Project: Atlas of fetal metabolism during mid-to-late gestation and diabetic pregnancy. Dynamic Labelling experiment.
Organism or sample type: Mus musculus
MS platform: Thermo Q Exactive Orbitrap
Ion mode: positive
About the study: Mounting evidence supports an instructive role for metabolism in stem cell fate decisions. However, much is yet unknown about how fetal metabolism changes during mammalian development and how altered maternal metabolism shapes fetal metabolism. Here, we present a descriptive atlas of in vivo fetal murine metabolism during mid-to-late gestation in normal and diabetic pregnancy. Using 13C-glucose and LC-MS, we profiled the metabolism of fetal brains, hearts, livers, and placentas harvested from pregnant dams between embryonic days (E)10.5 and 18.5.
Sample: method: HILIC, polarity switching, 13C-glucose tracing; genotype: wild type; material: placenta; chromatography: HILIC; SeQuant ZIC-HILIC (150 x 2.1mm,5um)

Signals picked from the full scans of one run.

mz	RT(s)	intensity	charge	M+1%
215.0155	1101	3.9e3	-	-
171.1004	1101	3.7e3	-	-
162.0756	1101	3.3e3	-	-
216.0944	1101	3.2e3	-	-
193.0016	1101	2.7e3	-	-
234.0884	1107	4.5e3	-	-
293.0966	1107	3.1e3	-	-
258.9658	1107	2.6e3	-	-
120.0555	1107	2.4e3	-	-
213.0939	1110	2.5e4	-	-
454.8687	1110	4.6e3	-	-
113.0960	1110	3.3e3	-	-
259.9635	1110	3.0e3	-	-
313.9325	1110	2.9e3	-	-
195.1377	1110	2.8e3	-	-
144.0425	1114	1.4e4	-	-
496.8679	1114	4.0e3	-	-
88.0218	1114	2.5e3	-	-
212.1637	1117	3.1e3	-	-
571.9487	1117	2.7e3	-	-
393.9043	1117	2.7e3	-	-
352.9360	1117	2.7e3	-	-
102.0131	1120	6.8e4	-	-
262.1234	1120	3.8e3	-	-
203.0521	1120	3.1e3	-	-
110.1045	1120	3.0e3	-	-
149.0956	1120	2.7e3	-	-
209.1535	1120	2.4e3	-	-
112.1155	1123	3.9e3	-	-
99.0442	1123	3.3e3	-	-
258.2781	1123	2.7e3	-	-
85.0651	1123	2.5e3	-	-
187.0960	1123	2.5e3	-	-
198.0004	1127	6.8e4	-	-
266.9655	1127	3.2e3	-	-
151.0498	1127	2.8e3	-	-
218.9360	1127	2.8e3	-	-
410.0161	1127	2.8e3	-	-
388.2521	1127	2.6e3	-	-
115.0865	1127	2.6e3	-	-
275.9425	1130	8.0e3	-	-
234.0883	1130	4.4e3	-	-
159.0759	1130	2.8e3	-	-
370.1843	1130	2.7e3	-	-
294.9172	1130	2.6e3	-	-
115.9641	1130	2.5e3	-	-
280.9824	1133	7.6e3	-	-
313.9819	1133	3.5e3	-	-
317.9327	1133	3.2e3	-	-
786.7803	1133	3.1e3	-	-
194.1364	1133	3.1e3	-	-
452.8787	1136	1.5e4	-	-
222.9453	1136	2.9e3	-	-
140.1067	1136	2.5e3	-	-
119.0394	1140	8.6e4	-	-
375.9021	1140	1.0e4	-	-
462.1444	1140	7.5e3	-	-
234.1799	1140	3.2e3	-	-
100.9791	1140	2.9e3	-	-
133.1009	1143	3.2e3	-	-
347.9644	1143	2.5e3	-	-
102.0131	1146	6.7e4	-	-
221.0164	1146	9.7e3	-	-
259.9635	1146	3.4e3	-	-
149.1168	1146	2.7e3	-	-
173.0163	1150	3.3e3	-	-
188.1278	1150	3.2e3	-	-
452.3196	1150	3.1e3	-	-
148.0600	1153	4.1e3	-	-
354.9170	1153	3.2e3	-	-
212.0675	1156	3.0e3	-	-
151.0749	1156	2.8e3	-	-
168.1014	1156	2.5e3	-	-
298.9218	1159	4.0e3	-	-
201.1116	1159	3.0e3	-	-
126.0546	1163	4.4e3	-	-
234.0640	1163	3.8e3	-	-
354.9081	1163	2.7e3	-	-
594.8056	1163	2.6e3	-	-
103.0867	1166	3.7e3	-	-
227.2000	1166	2.8e3	-	-
83.0859	1169	3.6e3	-	-
231.1333	1169	2.4e3	-	-
213.1113	1169	2.4e3	-	-
232.1170	1169	2.3e3	-	-
571.9492	1173	2.7e3	-	-
102.0131	1176	6.7e4	-	-
140.0814	1176	3.2e3	-	-
98.0966	1176	3.0e3	-	-
85.0763	1176	2.9e3	-	-
162.0700	1176	2.8e3	-	-
212.0602	1179	5.5e3	-	-
171.1011	1179	4.0e3	-	-
340.9145	1179	3.3e3	-	-
224.1269	1179	2.7e3	-	-
225.1226	1182	5.6e3	-	-
187.0961	1182	3.9e3	-	-
298.9584	1182	3.4e3	-	-
352.9361	1182	3.2e3	-	-
299.9556	1182	3.1e3	-	-
73.0652	1182	3.1e3	-	-
313.9325	1182	2.5e3	-	-
476.8505	1182	2.5e3	-	-
279.1000	1182	2.4e3	-	-
126.0544	1186	3.9e3	-	-
314.1779	1186	3.9e3	-	-
316.1869	1186	3.4e3	-	-
234.1799	1186	3.3e3	-	-
377.9328	1186	2.6e3	-	-
332.1842	1189	3.5e3	-	-
113.0960	1189	3.0e3	-	-
102.0131	1192	7.0e4	-	-
212.0777	1192	8.9e3	-	-
282.2778	1192	3.5e3	-	-
144.0362	1192	2.6e3	-	-
374.9018	1195	6.0e4	-	-
234.0883	1195	4.8e3	-	-
93.0701	1195	3.9e3	-	-
152.0701	1195	3.3e3	-	-
171.1200	1195	3.1e3	-	-
150.0910	1195	3.0e3	-	-
212.1141	1199	6.2e3	-	-
556.8513	1199	4.2e3	-	-
145.0967	1199	3.1e3	-	-
222.9625	1199	3.1e3	-	-
372.0318	1199	3.1e3	-	-
368.8938	1199	3.0e3	-	-
534.8388	1199	2.7e3	-	-
102.0551	1202	3.9e4	-	-
400.8811	1202	8.8e3	-	-
612.8157	1202	5.4e3	-	-
161.0497	1202	4.5e3	-	-
240.1698	1202	3.4e3	-	-
151.0861	1202	3.3e3	-	-
126.0543	1202	3.0e3	-	-
108.0445	1202	2.4e3	-	-
168.1015	1209	3.0e3	-	-
154.0439	1212	5.0e3	-	-
262.1426	1212	3.3e3	-	-
206.0888	1215	4.1e3	-	-
774.7742	1215	2.5e3	-	-
285.1794	1215	2.5e3	-	-
102.0550	1218	3.9e4	-	-
312.8986	1218	7.1e3	-	-
137.0245	1218	4.4e3	-	-
158.0960	1218	2.7e3	-	-
101.0791	1218	2.5e3	-	-
102.0131	1222	7.3e4	-	-
338.8936	1222	8.4e3	-	-
250.8910	1222	2.8e3	-	-
231.1333	1222	2.4e3	-	-
393.9044	1225	3.6e3	-	-
213.1084	1225	3.4e3	-	-
212.1169	1228	4.5e3	-	-
498.8456	1228	3.2e3	-	-
224.1270	1228	3.1e3	-	-
177.1270	1231	3.5e3	-	-
209.0593	1231	3.3e3	-	-
340.9142	1231	2.6e3	-	-
132.1016	1235	3.9e3	-	-
195.1376	1235	3.5e3	-	-
299.9556	1235	2.8e3	-	-
97.0077	1235	2.7e3	-	-
256.9327	1238	1.2e4	-	-
410.0163	1238	4.3e3	-	-
329.9539	1238	4.1e3	-	-
353.9195	1241	5.5e3	-	-
446.1658	1241	4.4e3	-	-
294.0551	1241	3.6e3	-	-
200.1276	1241	3.5e3	-	-
173.1362	1241	3.5e3	-	-
332.1840	1241	3.2e3	-	-
85.0763	1241	3.2e3	-	-
258.9659	1241	3.2e3	-	-
275.9224	1241	3.1e3	-	-
85.0400	1241	2.9e3	-	-
297.9590	1244	2.0e4	-	-
147.0800	1244	7.5e3	-	-
360.9010	1244	5.2e3	-	-
234.0883	1244	5.1e3	-	-
157.0604	1244	4.2e3	-	-
573.8179	1244	3.4e3	-	-
379.8985	1244	3.2e3	-	-
271.2255	1244	3.0e3	-	-
206.0664	1244	2.9e3	-	-
201.1116	1244	2.8e3	-	-
179.1060	1244	2.8e3	-	-
124.0867	1244	2.7e3	-	-
273.9590	1248	2.2e4	-	-
212.0731	1248	7.4e3	-	-
194.0976	1248	6.9e3	-	-
476.8357	1248	4.3e3	-	-
234.0640	1248	4.0e3	-	-
159.0760	1248	3.4e3	-	-
313.9324	1248	3.2e3	-	-
174.0130	1248	2.6e3	-	-
179.9898	1251	1.8e4	-	-
416.8703	1251	8.2e3	-	-
356.8902	1251	3.9e3	-	-
213.1227	1251	3.7e3	-	-
354.9170	1251	3.4e3	-	-
147.0760	1251	3.3e3	-	-
194.1364	1251	3.2e3	-	-
133.0856	1251	3.0e3	-	-
294.9300	1254	6.4e3	-	-
450.0087	1254	6.1e3	-	-
170.0808	1254	3.6e3	-	-
120.0555	1254	3.0e3	-	-
138.0170	1254	2.9e3	-	-
353.9327	1254	2.9e3	-	-
102.0131	1258	7.7e4	-	-
352.9199	1258	3.7e4	-	-
212.0808	1258	2.2e4	-	-
690.7933	1258	7.2e3	-	-
223.9795	1258	5.0e3	-	-
198.9998	1258	4.4e3	-	-
393.9045	1258	4.0e3	-	-
199.0957	1258	3.6e3	-	-
471.8812	1258	3.3e3	-	-
392.2856	1258	2.6e3	-	-
351.9360	1261	3.0e4	-	-
445.1630	1261	2.4e4	-	-
378.8988	1261	1.8e4	-	-
180.0022	1261	1.3e4	-	-
810.7375	1261	5.6e3	-	-
656.2494	1261	5.2e3	-	-
235.9637	1261	5.0e3	-	-
313.9405	1261	3.7e3	-	-
373.9437	1261	3.3e3	-	-
188.1751	1261	3.3e3	-	-
140.0130	1261	3.3e3	-	-
112.1081	1261	3.2e3	-	-
274.9430	1264	6.6e4	-	-
311.9437	1264	3.5e4	-	-
261.1200	1264	2.7e4	1	17
494.8472	1264	1.0e4	-	-
112.0757	1264	7.4e3	-	-
572.8241	1264	6.4e3	-	-
222.9951	1264	5.4e3	-	-
98.0714	1264	4.1e3	-	-
131.0812	1264	3.9e3	-	-
244.1174	1264	2.5e3	-	-
279.1000	1264	2.3e3	-	-
338.9064	1267	1.0e4	-	-
212.1140	1267	8.1e3	-	-
215.1018	1267	6.2e3	-	-
312.9431	1267	6.1e3	-	-
215.0157	1267	4.0e3	-	-
129.1271	1267	3.3e3	-	-
388.2525	1267	3.0e3	-	-
257.9667	1271	2.7e4	-	-
498.8456	1271	3.8e3	-	-
317.9328	1271	3.4e3	-	-
334.9595	1274	4.3e3	-	-
394.8756	1274	3.6e3	-	-
171.1200	1274	3.5e3	-	-
372.0317	1274	2.7e3	-	-
277.0938	1277	5.4e3	-	-
115.0865	1277	3.0e3	-	-
101.0792	1277	2.6e3	-	-
120.1018	1280	3.0e4	-	-
315.0785	1280	2.4e4	-	-
256.9827	1280	1.8e4	-	-
174.9844	1280	1.1e4	-	-
254.0625	1280	7.2e3	-	-
260.9422	1280	6.6e3	-	-
346.9805	1280	6.1e3	-	-
156.0023	1280	5.9e3	-	-
293.0968	1280	5.1e3	-	-
454.8544	1280	4.9e3	-	-
213.1106	1280	3.9e3	-	-
332.1841	1280	3.6e3	-	-
396.9142	1280	3.6e3	-	-
259.9635	1280	3.5e3	-	-
313.9821	1280	3.5e3	-	-
299.9556	1280	2.8e3	-	-
233.9668	1284	7.2e4	-	-
174.0004	1284	7.2e4	-	-
145.0184	1284	5.3e4	-	-
212.0861	1284	5.1e4	-	-
156.9864	1284	1.2e4	-	-
453.8698	1284	9.5e3	-	-
234.9667	1284	8.1e3	-	-
240.9425	1284	3.5e3	-	-
275.9773	1284	2.5e3	-	-
153.1018	1287	4.5e3	-	-
111.0917	1287	3.8e3	-	-
118.0498	1287	2.7e3	-	-
212.1110	1290	1.2e4	-	-
251.9773	1290	1.1e4	-	-
300.9215	1290	8.4e3	-	-
376.8989	1290	6.5e3	-	-
276.9400	1290	5.9e3	-	-
538.8369	1290	5.4e3	-	-
314.1780	1290	3.8e3	-	-
73.0652	1290	3.2e3	-	-
293.9331	1294	1.5e4	-	-
423.1810	1294	1.1e4	-	-
112.0756	1294	8.3e3	-	-
277.9564	1294	7.6e3	-	-
212.1291	1294	6.6e3	-	-
335.9433	1294	6.0e3	-	-
438.8821	1294	4.1e3	-	-
187.0962	1294	4.0e3	-	-
212.0670	1294	3.8e3	-	-
393.9044	1294	3.3e3	-	-
162.0756	1294	3.2e3	-	-
199.9799	1297	9.4e3	-	-
318.9376	1297	9.4e3	-	-
545.9964	1297	7.3e3	-	-
213.1226	1297	4.1e3	-	-
445.1180	1297	3.9e3	-	-
390.8757	1300	9.5e3	-	-
554.8130	1300	8.1e3	-	-
234.9507	1300	7.0e3	-	-
316.9115	1300	4.5e3	-	-
171.1011	1300	4.1e3	-	-
368.8937	1300	3.8e3	-	-
156.9895	1300	2.8e3	-	-
472.8656	1300	2.6e3	-	-
227.1264	1300	2.4e3	-	-
102.0131	1304	7.8e4	-	-
212.0838	1304	5.8e4	-	-
241.1536	1304	4.3e4	-	-
155.9898	1304	2.5e4	-	-
240.1414	1304	1.8e4	-	-
250.9933	1304	1.1e4	-	-
141.0654	1304	7.3e3	-	-
216.9528	1304	7.2e3	-	-
126.0546	1304	5.1e3	-	-
394.8885	1304	5.1e3	-	-
141.1018	1304	4.6e3	-	-
175.0000	1304	4.4e3	-	-
352.9363	1304	3.9e3	-	-
182.1171	1304	3.7e3	-	-
149.1168	1304	3.2e3	-	-
145.0967	1304	3.2e3	-	-
235.0742	1304	2.8e3	-	-
163.0289	1307	3.4e4	-	-
212.1080	1307	2.1e4	1	17
274.9930	1307	1.9e4	-	-
334.9093	1307	9.7e3	-	-
156.9739	1307	6.9e3	-	-
431.8890	1307	5.0e3	-	-
228.1224	1307	4.7e3	-	-
569.9538	1307	4.6e3	-	-
173.0164	1307	4.4e3	-	-
187.1071	1307	4.3e3	-	-
206.0888	1307	3.3e3	-	-
193.0942	1310	6.5e4	-	-
96.0238	1310	1.8e4	-	-
172.0962	1310	9.9e3	-	-
115.0502	1310	8.0e3	-	-
143.0811	1310	7.1e3	-	-
687.9229	1310	4.5e3	-	-
290.9168	1310	4.5e3	-	-
212.0498	1310	3.9e3	-	-
471.8813	1310	3.0e3	-	-
197.0164	1314	5.5e4	-	-
251.0536	1314	1.1e4	-	-
112.0755	1314	7.4e3	-	-
198.1232	1314	4.4e3	-	-
174.0129	1314	4.1e3	-	-
198.9959	1314	3.9e3	-	-
96.0639	1314	3.1e3	-	-
220.1318	1314	2.9e3	-	-
222.9624	1314	2.7e3	-	-
178.9683	1317	7.7e3	-	-
216.0944	1317	4.2e3	-	-
151.0861	1317	3.5e3	-	-
234.9223	1317	2.2e3	-	-
212.1050	1320	5.3e4	-	-
212.1028	1320	5.0e4	-	-
162.0449	1320	1.2e4	-	-
178.9556	1320	7.9e3	-	-
122.0027	1320	7.4e3	-	-
212.0613	1320	7.3e3	-	-
138.0546	1320	6.6e3	-	-
186.0450	1320	5.4e3	-	-
663.9647	1320	4.4e3	-	-
156.0417	1320	4.0e3	-	-
85.0763	1320	3.7e3	-	-
240.1219	1320	3.5e3	-	-
224.1268	1320	3.2e3	-	-
85.0399	1320	3.0e3	-	-
177.1270	1320	3.0e3	-	-
252.0478	1323	1.1e4	-	-
78.0134	1323	9.6e3	-	-
195.9822	1323	5.5e3	-	-
212.1207	1323	5.4e3	-	-
234.0882	1323	5.4e3	-	-
278.9401	1323	5.1e3	-	-
169.0966	1323	5.1e3	-	-
199.9968	1323	4.9e3	-	-
234.0640	1323	4.0e3	-	-
204.1222	1323	3.8e3	-	-
175.9971	1323	2.9e3	-	-
173.1361	1323	2.9e3	-	-
100.0758	1326	4.2e4	-	-
136.0753	1326	9.5e3	-	-
